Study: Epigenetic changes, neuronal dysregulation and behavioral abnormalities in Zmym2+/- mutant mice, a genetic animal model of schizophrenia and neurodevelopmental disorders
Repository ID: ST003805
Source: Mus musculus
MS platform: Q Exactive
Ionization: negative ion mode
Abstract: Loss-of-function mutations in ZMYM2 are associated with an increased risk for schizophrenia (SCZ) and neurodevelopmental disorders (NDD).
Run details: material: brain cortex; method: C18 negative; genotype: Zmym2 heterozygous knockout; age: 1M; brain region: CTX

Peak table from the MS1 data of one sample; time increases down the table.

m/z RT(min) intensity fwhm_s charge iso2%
302.099 0.80 7.0e5 3 - -
382.100 0.80 6.5e5 3 - -
170.046 0.80 6.4e5 3 - -
273.966 0.80 6.0e5 4 - -
291.052 0.80 4.1e5 2 - -
186.045 0.80 2.5e6 2 - -
379.068 0.80 2.4e6 1 - -
417.937 0.80 1.8e6 3 - -
319.960 0.80 1.5e6 2 - -
239.034 0.80 1.4e6 2 - -
276.040 0.80 1.3e6 2 - -
579.990 0.80 1.3e6 3 - -
332.030 0.80 1.1e6 1 - -
393.043 0.80 9.9e5 3 - -
492.931 0.80 8.7e5 3 - -
388.065 0.80 8.6e5 2 - -
644.065 0.80 7.3e5 2 - -
240.051 0.80 6.6e5 2 - -
598.137 0.80 6.3e5 2 - -
288.040 0.80 5.8e5 2 - -
375.037 0.80 5.5e5 2 - -
390.036 0.80 5.3e5 1 - -
527.037 0.80 5.2e5 1 - -
307.047 0.80 5.1e5 2 - -
173.734 0.80 3.9e5 3 - -
164.071 0.80 3.8e5 4 - -
537.895 0.80 3.6e5 3 - -
401.050 0.81 2.8e6 3 1 -
391.032 0.81 2.5e6 2 - -
447.817 0.81 2.5e6 2 - -
504.051 0.81 2.4e6 2 - -
302.051 0.81 2.3e6 3 - -
296.982 0.81 2.2e6 2 - -
362.050 0.81 1.9e6 3 - -
417.020 0.81 1.7e6 2 - -
405.047 0.81 1.6e6 2 - -
662.156 0.81 1.6e6 3 - -
273.001 0.81 1.5e6 5 - -
437.073 0.81 1.4e6 1 - -
476.092 0.81 1.2e6 3 - -
593.088 0.81 1.2e6 2 - -
336.015 0.81 1.1e6 3 - -
205.035 0.81 1.0e6 4 - -
515.914 0.81 9.6e5 2 - -
351.037 0.81 9.6e5 1 - -
409.042 0.81 8.7e5 2 - -
422.062 0.81 8.0e5 2 - -
602.028 0.81 7.7e5 2 - -
666.104 0.81 5.9e5 1 - -
426.908 0.81 5.0e5 3 - -
174.349 0.81 4.9e5 4 - -
521.968 0.81 4.9e5 3 - -
475.988 0.81 4.8e5 3 - -
444.091 0.81 3.9e5 2 - -
560.077 0.81 2.9e6 2 1 -
138.970 0.81 2.7e6 3 - -
241.011 0.81 2.5e6 3 - -
579.072 0.81 2.5e6 2 - -
226.012 0.81 2.4e6 2 - -
188.056 0.81 2.4e6 3 - -
163.024 0.81 1.9e6 3 - -
226.986 0.81 1.7e6 3 - -
609.869 0.81 1.6e6 2 - -
112.040 0.81 1.6e6 3 - -
274.025 0.81 1.3e6 2 - -
398.885 0.81 1.3e6 2 - -
166.965 0.81 1.2e6 3 - -
779.081 0.81 1.0e6 2 - -
404.059 0.81 9.5e5 2 - -
294.029 0.81 9.4e5 2 - -
538.117 0.81 8.8e5 2 - -
94.981 0.81 8.6e5 3 - -
232.902 0.81 6.9e5 2 - -
703.840 0.81 6.4e5 3 - -
248.973 0.81 6.1e5 6 - -
222.991 0.81 6.0e5 4 - -
423.042 0.81 5.5e5 3 - -
306.005 0.81 5.0e5 1 - -
218.103 0.81 4.8e5 4 - -
677.967 0.81 4.7e5 3 - -
254.981 0.81 4.1e5 3 - -
414.857 0.81 4.0e5 3 - -
152.986 0.82 2.9e6 2 - -
196.950 0.82 2.7e6 2 - -
208.976 0.82 2.3e6 3 - -
175.037 0.82 2.0e6 3 - -
138.980 0.82 1.9e6 3 - -
639.009 0.82 1.5e6 3 - -
428.856 0.82 1.1e6 3 - -
715.005 0.82 1.1e6 2 - -
748.907 0.82 8.5e5 1 - -
134.976 0.82 7.8e5 3 - -
786.854 0.82 6.4e5 2 - -
268.961 0.82 6.0e5 2 - -
593.122 0.82 6.0e5 3 - -
202.932 0.82 5.4e5 1 - -
609.082 0.82 4.4e5 2 - -
350.109 0.82 4.4e5 2 - -
363.036 0.82 4.1e5 1 - -
172.991 0.82 2.8e6 5 - -
617.028 0.82 2.6e6 2 - -
236.971 0.82 2.5e6 3 - -
210.991 0.82 2.1e6 3 - -
220.976 0.82 2.0e6 3 - -
424.965 0.82 2.0e6 2 - -
650.928 0.82 1.9e6 2 - -
586.852 0.82 1.5e6 2 - -
533.101 0.82 1.5e6 2 - -
242.981 0.82 1.5e6 3 - -
541.787 0.82 1.4e6 2 - -
307.007 0.82 1.4e6 2 - -
445.016 0.82 1.4e6 2 - -
222.955 0.82 1.2e6 3 - -
178.940 0.82 1.1e6 2 - -
250.950 0.82 1.1e6 2 - -
499.036 0.82 1.1e6 2 - -
240.966 0.82 1.1e6 3 - -
590.906 0.82 1.0e6 3 - -
349.054 0.82 9.8e5 4 - -
188.986 0.82 9.5e5 4 - -
162.970 0.82 9.3e5 3 - -
294.927 0.82 9.0e5 2 - -
286.971 0.82 8.8e5 2 - -
261.037 0.82 7.8e5 3 - -
608.835 0.82 6.8e5 2 - -
469.059 0.82 6.8e5 3 - -
164.986 0.82 6.6e5 2 - -
521.018 0.82 6.2e5 3 - -
391.976 0.82 5.7e5 3 - -
431.036 0.82 5.4e5 2 - -
597.012 0.82 5.3e5 1 - -
252.966 0.82 5.3e5 3 - -
812.982 0.82 5.1e5 2 - -
329.004 0.82 5.0e5 2 - -
496.002 0.82 4.9e5 2 - -
587.017 0.82 4.8e5 2 - -
622.078 0.82 4.7e5 2 - -
75.329 0.82 4.3e5 2 - -
408.991 0.82 4.0e5 4 - -
129.472 0.82 4.0e5 2 - -
443.811 0.83 1.8e6 3 - -
510.858 0.83 1.4e6 3 - -
541.033 0.83 1.4e6 3 - -
672.911 0.83 1.4e6 2 - -
243.027 0.83 1.4e6 3 - -
178.965 0.83 1.3e6 3 - -
223.001 0.83 1.2e6 3 - -
526.823 0.83 1.2e6 3 - -
801.818 0.83 1.1e6 2 - -
459.030 0.83 1.0e6 2 - -
80.963 0.83 9.6e5 3 - -
212.971 0.83 8.5e5 3 - -
116.007 0.83 7.2e5 4 - -
605.864 0.83 7.0e5 2 - -
522.941 0.83 6.9e5 2 - -
684.830 0.83 6.4e5 2 - -
92.227 0.83 6.1e5 2 - -
388.878 0.83 5.9e5 2 - -
168.981 0.83 5.9e5 2 - -
249.873 0.83 5.8e5 2 - -
505.072 0.83 5.0e5 2 - -
182.977 0.83 4.1e5 4 - -
98.956 0.83 3.0e6 3 - -
639.764 0.83 1.3e6 2 - -
330.879 0.83 1.1e6 3 - -
446.947 0.83 1.0e6 2 - -
364.944 0.83 9.6e5 2 - -
624.800 0.83 8.9e5 2 - -
473.080 0.83 8.9e5 3 - -
736.986 0.83 8.6e5 3 - -
770.888 0.83 7.2e5 2 - -
80.965 0.83 7.1e5 3 - -
186.964 0.83 6.8e5 2 - -
344.038 0.83 6.4e5 2 - -
588.074 0.83 6.0e5 3 - -
246.046 0.83 5.6e5 2 - -
354.026 0.83 4.6e5 4 - -
296.894 0.83 4.5e5 3 - -
435.830 0.83 4.4e5 3 - -
109.004 0.83 3.3e5 6 - -
430.023 0.84 4.9e5 2 - -
506.968 0.84 4.3e5 3 - -
293.999 0.84 2.0e6 2 - -
688.877 0.84 9.0e5 3 - -
604.068 0.84 7.3e5 3 - -
596.915 0.84 6.8e5 3 - -
694.892 0.84 6.0e5 2 - -
330.870 0.84 4.1e5 3 - -
322.825 0.84 4.1e5 3 - -
198.917 0.84 1.8e6 4 - -
435.054 0.84 1.4e6 3 - -
434.864 0.84 1.1e6 2 - -
154.975 0.84 8.8e5 4 - -
532.840 0.84 8.2e5 2 - -
216.919 0.84 7.6e5 3 - -
272.991 0.84 7.4e5 5 - -
243.966 0.84 7.1e5 2 - -
544.923 0.84 6.3e5 2 - -
439.919 0.84 4.4e5 2 - -
445.052 0.85 2.0e6 2 - -
